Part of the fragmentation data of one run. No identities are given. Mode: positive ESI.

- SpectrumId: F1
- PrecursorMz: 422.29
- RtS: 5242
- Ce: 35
mz|Rel. Int.
127.076|10
155.080|10
161.970|8
169.019|8
205.135|7
251.058|12
255.044|9
263.075|9
265.319|51
311.855|7
330.402|11
337.246|51
338.975|24
352.977|7
355.406|63
357.390|11
362.382|9
369.320|27
373.205|47
377.291|10
387.058|72
390.776|41
395.306|10
400.441|21
404.220|100
405.472|24
412.745|24
413.385|12
$$$$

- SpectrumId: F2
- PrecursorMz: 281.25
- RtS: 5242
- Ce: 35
mz|Rel. Int.
94.897|3
121.061|4
123.133|7
136.941|4
149.093|3
155.036|10
160.933|4
163.135|3
168.810|5
180.983|2
189.224|3
190.977|3
192.906|4
199.125|10
205.165|3
207.097|3
211.026|2
217.145|5
218.977|3
223.233|14
225.096|3
239.161|19
245.261|56
246.309|7
249.985|4
263.163|100
264.235|10
272.204|6
$$$$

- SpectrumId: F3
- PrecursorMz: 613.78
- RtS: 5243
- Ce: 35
mz|Rel. Int.
194.921|15
219.897|34
306.182|55
312.122|24
363.203|48
428.153|28
435.173|52
439.872|83
451.297|29
456.973|31
471.547|16
482.395|20
497.572|12
509.220|17
513.321|37
520.224|51
520.956|12
524.994|12
526.922|28
541.119|23
553.371|55
564.309|27
570.184|62
577.532|35
582.035|14
595.521|50
596.348|100
597.400|59
$$$$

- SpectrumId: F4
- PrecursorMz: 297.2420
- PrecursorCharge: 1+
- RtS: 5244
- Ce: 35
mz|Rel. Int.
171.182|2
183.154|3
197.061|3
211.245|3
237.116|2
239.174|10
243.008|4
251.125|2
261.251|5
279.176|100
$$$$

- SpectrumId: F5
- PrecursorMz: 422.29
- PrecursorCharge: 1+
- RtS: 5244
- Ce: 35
mz|Rel. Int.
118.945|12
153.000|7
165.053|14
173.132|10
185.068|15
191.177|25
205.260|10
208.860|14
217.089|30
219.138|15
223.027|12
227.139|23
235.178|18
245.205|9
246.921|14
249.212|10
263.174|23
265.120|30
279.285|10
285.349|28
334.374|30
345.372|22
359.354|25
371.029|17
373.077|33
377.237|45
387.183|8
404.315|100
$$$$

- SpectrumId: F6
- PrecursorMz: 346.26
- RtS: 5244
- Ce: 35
mz|Rel. Int.
118.921|17
154.883|9
163.035|15
165.159|10
177.149|17
193.041|16
209.195|13
217.224|9
219.150|29
221.149|13
223.259|11
225.014|31
227.064|8
235.208|8
251.228|20
253.167|16
256.173|12
257.050|10
261.149|22
269.044|10
279.210|100
283.159|17
296.892|96
301.119|11
310.246|78
315.201|51
328.276|96
329.023|94
$$$$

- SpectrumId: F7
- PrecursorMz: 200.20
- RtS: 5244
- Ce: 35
mz|Rel. Int.
69.028|4
73.943|13
84.959|2
85.919|6
87.993|100
92.999|2
94.912|4
100.059|8
102.041|93
115.988|51
123.051|3
130.151|17
144.121|15
158.119|3
158.955|2
163.177|4
163.952|2
172.214|3
191.126|14
$$$$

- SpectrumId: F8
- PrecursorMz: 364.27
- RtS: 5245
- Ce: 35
mz|Rel. Int.
121.153|11
141.123|5
151.177|9
152.952|22
177.142|10
182.014|8
182.816|12
187.187|20
195.032|6
203.181|25
214.859|7
217.238|10
259.033|8
261.066|5
278.143|6
283.114|15
297.190|9
305.116|58
306.050|4
307.378|14
317.157|17
317.997|12
320.311|7
320.964|15
322.019|7
333.288|10
346.222|100
347.199|73
$$$$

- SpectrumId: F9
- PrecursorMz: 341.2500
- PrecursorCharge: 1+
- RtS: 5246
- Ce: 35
mz|Rel. Int.
136.982|2
249.052|2
297.199|3
301.266|5
307.373|8
325.321|100
$$$$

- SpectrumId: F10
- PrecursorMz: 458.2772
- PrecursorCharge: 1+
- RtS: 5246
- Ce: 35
mz|Rel. Int.
154.903|11
157.156|17
162.810|8
185.178|11
195.003|15
205.775|13
237.246|11
243.138|15
261.240|9
299.328|10
336.830|14
354.094|11
356.070|13
356.913|10
367.396|16
368.009|11
372.121|22
383.200|11
391.326|11
407.161|9
409.446|35
410.932|20
417.096|17
422.653|16
427.276|36
428.400|18
440.326|100
441.313|27
$$$$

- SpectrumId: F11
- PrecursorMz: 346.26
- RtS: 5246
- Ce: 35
mz|Rel. Int.
121.950|10
134.966|19
137.106|13
151.136|20
183.075|25
192.990|24
197.135|22
199.128|11
209.183|10
213.253|11
223.214|17
227.114|24
228.996|10
233.071|13
237.116|21
241.151|15
248.139|11
269.295|32
279.304|70
283.186|15
293.117|32
297.031|74
310.373|33
311.097|42
315.038|68
327.371|31
328.310|100
329.073|73
$$$$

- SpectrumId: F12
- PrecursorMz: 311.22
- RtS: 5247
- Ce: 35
mz|Rel. Int.
169.070|2
177.121|2
181.170|2
197.060|3
211.178|3
225.120|2
227.002|3
234.951|3
253.163|7
257.060|2
262.073|2
269.232|4
275.086|11
283.044|3
290.167|3
293.181|100
$$$$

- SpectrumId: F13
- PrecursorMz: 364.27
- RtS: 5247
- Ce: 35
mz|Rel. Int.
126.850|42
183.022|16
184.987|19
202.960|7
211.023|11
217.238|17
282.977|10
289.069|4
306.288|43
315.007|8
318.230|10
329.004|13
333.329|18
343.378|20
346.063|100
347.208|36
$$$$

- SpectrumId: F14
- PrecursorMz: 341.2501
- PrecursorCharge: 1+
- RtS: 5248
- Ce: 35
mz|Rel. Int.
145.009|2
233.065|2
247.277|4
249.313|4
294.167|3
301.318|2
306.846|2
310.065|3
325.212|100
$$$$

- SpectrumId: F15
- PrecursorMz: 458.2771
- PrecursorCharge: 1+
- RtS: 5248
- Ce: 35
mz|Rel. Int.
249.969|13
262.214|6
265.022|7
269.178|7
271.204|6
287.067|7
328.014|7
344.244|6
363.184|10
371.209|11
381.158|11
395.401|14
396.355|6
398.228|7
400.433|6
403.872|10
408.371|14
409.412|17
412.129|25
413.412|5
421.337|15
422.278|14
424.278|6
427.271|14
430.194|6
440.122|100
441.188|23
450.154|6
$$$$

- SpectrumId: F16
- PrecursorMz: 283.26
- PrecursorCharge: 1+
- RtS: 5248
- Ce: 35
mz|Rel. Int.
94.942|2
100.972|5
108.957|4
115.064|3
120.970|7
122.973|6
134.933|8
149.088|6
150.955|3
154.897|2
163.148|6
165.036|2
177.022|3
183.082|11
199.082|2
205.227|3
223.147|6
225.145|14
236.773|8
239.216|8
241.244|4
247.104|36
265.169|100
273.947|4
$$$$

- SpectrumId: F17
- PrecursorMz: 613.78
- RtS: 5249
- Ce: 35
mz|Rel. Int.
290.679|3
333.957|10
353.159|6
354.042|5
365.246|5
409.310|6
412.349|6
421.324|4
488.313|5
521.985|14
524.502|7
531.077|10
543.121|9
550.043|12
552.610|4
553.515|5
557.969|8
564.314|8
564.917|4
567.625|10
570.165|8
572.454|19
582.343|12
595.402|44
596.456|100
$$$$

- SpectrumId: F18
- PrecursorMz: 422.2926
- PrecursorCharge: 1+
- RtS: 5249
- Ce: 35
mz|Rel. Int.
135.038|34
183.019|15
225.225|28
233.250|15
247.029|35
255.220|14
263.271|12
265.241|100
281.286|34
282.949|21
295.286|20
310.838|32
319.061|26
322.173|33
329.890|13
336.714|22
337.397|55
351.304|14
357.131|51
363.656|28
373.010|60
380.394|44
381.059|21
387.245|95
388.219|16
391.369|17
404.093|84
409.182|12
$$$$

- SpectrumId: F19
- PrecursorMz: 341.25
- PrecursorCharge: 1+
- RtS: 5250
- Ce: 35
mz|Rel. Int.
120.961|3
135.132|3
143.090|2
156.901|3
162.998|4
172.998|2
231.171|2
271.334|2
295.267|3
299.293|6
305.231|3
323.237|100
$$$$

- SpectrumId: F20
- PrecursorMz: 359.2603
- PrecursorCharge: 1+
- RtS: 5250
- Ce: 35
mz|Rel. Int.
247.231|3
251.147|27
265.331|7
299.251|4
315.149|4
323.267|2
325.264|3
341.231|100
$$$$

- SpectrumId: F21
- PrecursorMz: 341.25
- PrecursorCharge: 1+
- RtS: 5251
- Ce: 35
mz|Rel. Int.
247.244|4
249.221|4
294.071|5
301.157|3
307.295|7
324.371|9
325.307|100
$$$$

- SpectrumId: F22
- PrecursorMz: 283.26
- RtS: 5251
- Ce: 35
mz|Rel. Int.
120.865|3
135.086|7
142.967|2
149.076|5
158.891|2
169.058|2
183.231|2
198.050|3
205.094|5
221.089|3
224.970|15
237.221|4
239.283|3
255.086|4
265.210|100
$$$$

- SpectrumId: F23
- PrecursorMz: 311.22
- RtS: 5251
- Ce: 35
mz|Rel. Int.
151.159|2
163.198|2
180.958|3
183.178|5
197.194|2
210.987|4
213.167|4
235.174|2
250.964|2
253.146|9
265.206|12
266.903|4
267.836|2
269.944|5
275.237|18
293.189|100
297.285|3
$$$$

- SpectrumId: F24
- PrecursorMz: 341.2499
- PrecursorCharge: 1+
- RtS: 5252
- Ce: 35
mz|Rel. Int.
120.978|3
135.083|5
211.119|3
247.291|10
299.248|7
305.193|5
313.292|3
323.227|100
$$$$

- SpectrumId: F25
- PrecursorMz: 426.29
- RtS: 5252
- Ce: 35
mz|Rel. Int.
170.969|7
200.900|6
221.155|11
240.193|8
244.132|9
255.276|7
281.281|19
305.868|10
310.283|10
322.319|11
324.924|10
337.406|9
339.281|9
340.869|8
352.280|6
363.324|7
365.098|10
368.386|11
377.316|9
379.770|9
381.168|7
384.676|19
390.266|12
391.389|13
398.179|16
406.059|18
408.266|100
409.323|11
$$$$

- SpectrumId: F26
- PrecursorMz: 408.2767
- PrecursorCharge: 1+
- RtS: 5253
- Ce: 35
mz|Rel. Int.
141.018|16
198.797|10
202.805|13
265.029|9
281.339|51
306.114|20
313.310|29
318.342|39
320.662|66
337.285|29
341.204|13
355.286|9
363.395|67
389.803|65
391.206|100
393.233|10
$$$$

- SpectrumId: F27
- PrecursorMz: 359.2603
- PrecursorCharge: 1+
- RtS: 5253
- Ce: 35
mz|Rel. Int.
251.195|24
265.287|14
315.197|3
323.231|7
341.237|100
$$$$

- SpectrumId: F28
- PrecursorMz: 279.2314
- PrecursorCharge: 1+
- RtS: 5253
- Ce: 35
mz|Rel. Int.
95.084|7
118.870|6
122.926|7
131.009|4
132.960|6
135.028|7
137.013|5
147.102|7
148.962|8
151.012|7
155.125|6
161.208|5
165.099|6
166.958|14
172.922|5
181.126|10
187.007|5
189.127|9
191.129|4
202.928|9
204.880|19
219.121|11
221.120|7
233.115|9
234.957|5
237.290|8
243.299|41
261.152|100
$$$$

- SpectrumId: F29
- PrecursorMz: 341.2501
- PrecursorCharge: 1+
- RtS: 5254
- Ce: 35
mz|Rel. Int.
121.026|2
134.926|3
173.046|2
247.276|7
299.295|6
305.283|3
323.259|100
$$$$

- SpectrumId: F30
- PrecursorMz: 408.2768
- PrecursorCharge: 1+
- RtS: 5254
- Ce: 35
mz|Rel. Int.
132.980|5
134.897|12
139.127|7
155.199|7
162.830|6
196.975|8
201.223|10
212.196|7
232.885|9
241.079|11
257.324|7
261.247|11
265.097|35
273.317|18
286.940|10
300.972|6
331.231|7
338.312|6
341.263|18
343.178|8
355.431|14
359.077|19
362.044|6
370.458|6
373.227|15
384.770|8
390.273|100
391.219|24
$$$$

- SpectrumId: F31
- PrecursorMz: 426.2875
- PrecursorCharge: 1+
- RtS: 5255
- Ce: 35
mz|Rel. Int.
133.001|3
164.866|6
182.893|4
195.192|2
202.002|8
203.043|6
234.244|3
245.215|4
260.784|6
270.115|9
281.151|8
291.005|10
307.019|7
328.331|9
337.072|4
339.157|10
367.239|2
380.240|21
382.001|12
383.038|4
391.208|13
402.891|4
408.060|100
408.707|5
411.199|8
$$$$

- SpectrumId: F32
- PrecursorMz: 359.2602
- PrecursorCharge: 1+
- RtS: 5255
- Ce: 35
mz|Rel. Int.
135.057|2
186.911|2
247.298|3
265.249|14
276.812|3
313.157|4
315.350|5
317.873|3
323.155|5
341.303|100
342.119|3
$$$$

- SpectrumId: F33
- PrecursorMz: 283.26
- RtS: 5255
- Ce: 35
mz|Rel. Int.
93.050|2
107.068|4
108.893|3
110.974|2
115.054|4
120.970|4
135.042|9
136.938|3
142.912|2
149.162|6
163.015|5
165.033|4
168.888|4
177.125|2
181.188|2
183.016|3
191.210|2
195.180|2
213.193|4
219.235|3
223.106|6
225.027|16
237.055|3
239.227|6
247.265|36
265.182|100
267.213|3
273.951|3
$$$$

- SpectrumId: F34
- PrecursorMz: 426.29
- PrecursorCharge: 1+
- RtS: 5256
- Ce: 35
mz|Rel. Int.
140.852|11
150.925|6
153.022|4
158.207|8
206.979|7
239.170|5
266.164|5
267.915|7
272.309|5
281.296|14
315.253|14
327.289|15
332.117|8
351.968|7
354.808|12
356.156|5
357.138|4
364.260|10
366.334|17
368.355|5
377.218|13
380.129|13
384.805|4
389.901|5
390.819|16
394.815|5
408.221|100
409.408|15
$$$$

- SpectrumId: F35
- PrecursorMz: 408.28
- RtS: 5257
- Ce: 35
mz|Rel. Int.
134.845|9
172.924|4
183.070|13
187.133|4
200.889|5
212.994|5
231.140|5
242.953|5
247.301|7
265.296|27
268.173|4
275.007|10
285.284|6
301.213|5
310.298|7
329.981|8
341.424|25
355.438|10
359.367|21
367.139|6
372.333|5
373.144|5
376.306|9
377.310|10
388.167|8
390.273|100
391.258|14
398.840|8
$$$$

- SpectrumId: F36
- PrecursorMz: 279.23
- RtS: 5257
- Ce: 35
mz|Rel. Int.
94.947|5
107.089|6
133.049|9
134.971|14
146.968|6
149.026|17
151.079|8
159.133|6
161.188|5
163.130|7
165.086|6
166.915|15
173.207|8
177.154|9
183.165|6
191.239|7
195.184|6
197.050|10
201.127|7
203.190|5
219.228|6
221.191|24
233.117|14
235.242|5
237.179|9
243.235|51
261.186|100
263.087|6
$$$$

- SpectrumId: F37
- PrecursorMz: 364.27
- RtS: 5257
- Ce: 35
mz|Rel. Int.
119.877|17
154.914|10
161.132|20
177.104|11
180.993|8
185.007|6
186.792|11
197.074|27
201.227|47
203.058|43
236.091|33
237.192|14
244.302|11
250.158|5
252.977|13
261.200|12
277.344|18
279.200|13
297.067|50
304.136|12
305.354|76
315.202|21
320.893|19
323.274|12
328.904|13
333.063|17
346.018|100
347.129|73
$$$$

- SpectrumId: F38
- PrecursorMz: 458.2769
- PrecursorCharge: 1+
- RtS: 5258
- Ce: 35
mz|Rel. Int.
170.969|7
181.136|6
202.893|6
205.123|9
208.136|11
210.964|6
252.908|13
268.233|11
308.974|8
327.030|9
347.960|7
349.208|6
362.246|8
364.992|11
367.707|8
377.386|10
395.448|7
408.282|9
409.241|24
414.403|14
415.249|10
423.113|10
427.311|14
429.467|9
438.226|6
439.436|21
440.316|100
441.200|33
$$$$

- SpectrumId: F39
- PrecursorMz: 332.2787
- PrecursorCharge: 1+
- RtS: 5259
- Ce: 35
mz|Rel. Int.
110.907|3
123.065|11
134.989|13
151.025|7
151.968|7
176.976|8
183.227|5
193.146|8
195.112|49
220.969|6
225.131|12
227.200|24
254.767|15
261.234|7
265.086|32
273.999|13
276.348|7
279.125|59
283.086|92
284.017|4
291.220|16
301.062|100
302.234|9
304.114|62
305.126|8
313.996|81
315.082|97
323.127|35
$$$$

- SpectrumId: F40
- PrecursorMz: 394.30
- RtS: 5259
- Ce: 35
mz|Rel. Int.
142.953|7
168.992|19
208.774|9
220.247|8
241.127|19
257.042|10
273.714|7
283.276|10
285.251|7
287.102|7
297.150|14
306.242|12
307.247|13
326.763|13
329.281|9
338.236|16
345.150|26
348.385|6
349.055|6
350.413|43
353.212|38
362.701|20
363.383|18
365.321|13
374.325|8
374.980|100
375.999|92
377.269|31
$$$$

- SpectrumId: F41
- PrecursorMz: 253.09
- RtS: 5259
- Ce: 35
mz|Rel. Int.
119.062|9
122.847|9
129.072|8
141.044|4
151.141|25
161.206|5
163.119|5
185.099|11
192.936|6
195.095|9
199.235|14
216.976|17
223.232|10
225.171|20
231.894|10
235.090|100
$$$$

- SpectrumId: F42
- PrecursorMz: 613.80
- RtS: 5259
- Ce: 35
mz|Rel. Int.
191.114|5
214.961|6
239.238|9
309.129|8
314.949|14
319.166|7
341.388|6
375.283|16
391.005|12
408.357|6
409.222|6
414.377|9
433.236|5
435.413|15
449.532|8
488.156|9
492.503|8
532.435|7
535.466|6
553.544|7
567.016|25
569.040|6
572.107|14
577.340|18
578.166|6
595.737|100
596.536|5
598.340|14
$$$$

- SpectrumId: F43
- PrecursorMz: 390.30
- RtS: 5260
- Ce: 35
mz|Rel. Int.
110.944|2
125.972|4
198.945|3
300.255|3
323.247|3
341.248|100
355.153|12
359.133|18
372.308|7
$$$$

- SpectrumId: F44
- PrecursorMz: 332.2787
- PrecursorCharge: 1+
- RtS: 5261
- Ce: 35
mz|Rel. Int.
104.896|8
137.074|8
147.963|8
149.075|6
167.907|27
171.086|8
180.936|16
186.215|12
195.108|4
201.176|10
230.161|19
240.967|29
242.058|14
258.863|28
263.255|26
268.156|9
269.311|7
272.226|10
279.314|89
283.181|32
286.095|9
287.247|36
297.143|41
300.981|49
314.305|100
315.263|20
$$$$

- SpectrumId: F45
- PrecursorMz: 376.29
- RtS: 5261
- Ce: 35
mz|Rel. Int.
148.822|4
181.841|2
197.137|4
211.168|7
214.929|2
224.940|4
227.119|3
239.206|2
246.914|7
253.315|2
266.884|5
277.141|3
290.107|3
299.165|3
305.040|2
309.170|4
325.299|3
327.282|21
330.309|7
334.221|3
341.261|100
345.208|17
358.298|45
359.039|31
$$$$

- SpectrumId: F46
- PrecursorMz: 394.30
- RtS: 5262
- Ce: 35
mz|Rel. Int.
119.029|9
135.149|13
148.995|12
164.819|4
171.197|24
175.009|11
199.000|8
238.036|25
246.103|4
247.289|9
261.852|9
274.242|21
279.023|19
285.156|6
309.294|25
317.339|4
320.205|13
331.373|14
341.155|100
353.095|17
358.410|14
359.330|8
376.177|75
376.884|20
$$$$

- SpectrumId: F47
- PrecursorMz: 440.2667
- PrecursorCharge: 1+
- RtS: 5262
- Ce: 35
mz|Rel. Int.
144.998|14
168.955|42
197.023|24
211.044|8
213.248|30
235.004|38
237.199|23
259.319|38
277.304|49
295.297|8
309.303|10
317.374|27
341.940|40
381.720|30
387.287|7
399.687|46
404.986|25
409.007|41
421.717|65
422.462|100
$$$$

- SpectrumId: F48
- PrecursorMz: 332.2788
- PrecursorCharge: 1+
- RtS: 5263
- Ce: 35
mz|Rel. Int.
92.078|7
115.083|6
127.845|9
140.961|9
160.955|20
182.819|6
188.022|21
206.872|31
209.247|6
223.002|7
224.261|3
225.106|19
256.282|17
257.147|10
261.134|45
268.880|21
270.090|4
275.956|9
279.231|100
282.704|47
284.131|17
286.183|12
294.226|10
297.027|48
301.153|25
313.941|90
315.194|99
$$$$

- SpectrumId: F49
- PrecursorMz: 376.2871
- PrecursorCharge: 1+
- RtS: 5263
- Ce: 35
mz|Rel. Int.
149.067|4
177.006|4
191.134|4
202.891|3
207.250|8
224.944|3
267.242|5
275.112|3
304.188|6
309.061|3
322.274|4
325.192|2
326.782|7
330.037|5
331.156|3
341.169|100
344.963|16
357.816|14
358.678|29
359.345|9
361.064|3
367.365|8
$$$$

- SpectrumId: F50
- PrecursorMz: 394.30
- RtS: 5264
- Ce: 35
mz|Rel. Int.
140.950|6
144.927|30
148.967|4
172.107|4
180.869|5
185.185|6
200.963|8
205.177|4
216.960|4
226.992|10
241.135|3
257.323|6
289.946|4
307.382|4
308.211|4
341.375|38
343.846|5
349.298|15
350.025|14
353.164|11
356.182|6
362.790|22
376.345|100
377.336|68
$$$$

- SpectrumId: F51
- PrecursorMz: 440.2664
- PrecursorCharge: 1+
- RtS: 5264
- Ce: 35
mz|Rel. Int.
133.081|21
172.885|10
205.086|6
245.274|8
251.197|9
257.267|8
273.054|8
332.376|7
339.356|15
343.993|7
346.775|17
348.269|6
351.219|10
353.317|31
357.014|11
369.068|11
372.735|9
380.862|6
386.085|17
386.875|20
396.788|6
401.810|9
405.241|5
408.120|18
410.651|21
421.430|51
422.348|100
423.204|7
$$$$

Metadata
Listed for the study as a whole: food metagenome, blank sample
Mass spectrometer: LTQ-FT (Thermo Fisher Scientific)
Sample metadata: food: Lactic acid bacteria beverages; organism: food metagenome
Project: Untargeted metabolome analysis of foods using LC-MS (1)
